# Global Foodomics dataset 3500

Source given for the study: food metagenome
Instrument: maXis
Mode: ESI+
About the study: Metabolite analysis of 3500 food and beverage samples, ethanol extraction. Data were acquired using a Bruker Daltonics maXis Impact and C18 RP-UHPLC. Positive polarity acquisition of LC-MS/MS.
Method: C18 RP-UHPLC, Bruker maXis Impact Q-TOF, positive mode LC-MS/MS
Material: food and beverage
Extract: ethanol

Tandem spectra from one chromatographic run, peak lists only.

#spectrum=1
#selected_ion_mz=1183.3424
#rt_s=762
Peak m/z|rel. int.
307.2621|3.4
309.2791|14.7
1178.8414|3.3
1179.3378|25.4
1179.8416|27.4
1180.3436|20.9
1180.8450|9.3
1181.3597|4.4
1181.8402|2.9
1183.3445|100.0
END

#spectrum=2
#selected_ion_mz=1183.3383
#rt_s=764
Peak m/z|rel. int.
307.2585|2.8
309.2827|15.1
1178.8441|4.4
1179.3364|20.9
1179.8373|26.3
1180.3441|16.3
1180.8464|11.8
1181.3400|3.8
1181.8055|2.6
1183.3383|100.0
END

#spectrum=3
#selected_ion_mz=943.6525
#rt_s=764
Peak m/z|rel. int.
309.2828|19.5
943.6472|100.0
END

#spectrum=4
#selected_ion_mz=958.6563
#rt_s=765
Peak m/z|rel. int.
309.2796|12.4
958.6578|100.0
END

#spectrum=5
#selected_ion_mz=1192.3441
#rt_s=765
Peak m/z|rel. int.
283.2574|4.6
309.2804|23.0
310.2836|6.7
1192.3512|100.0
END

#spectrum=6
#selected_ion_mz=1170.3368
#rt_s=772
Peak m/z|rel. int.
283.2645|4.5
309.2807|9.5
1166.3209|5.2
1167.3315|5.7
1167.8425|4.0
1168.3174|3.7
1170.3309|100.0
END

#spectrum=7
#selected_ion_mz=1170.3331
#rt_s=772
Peak m/z|rel. int.
309.2801|10.6
1166.8284|7.4
1167.3481|6.6
1168.3438|3.1
1170.3307|100.0
END

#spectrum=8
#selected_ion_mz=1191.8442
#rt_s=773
Peak m/z|rel. int.
307.2654|4.7
309.2812|17.2
1191.8434|100.0
END

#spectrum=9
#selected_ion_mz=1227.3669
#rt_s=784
Peak m/z|rel. int.
307.2639|3.2
309.2780|20.4
310.2912|4.0
1157.3102|3.2
1224.3774|3.3
1224.9034|3.8
1225.3812|2.7
1227.3599|100.0
END
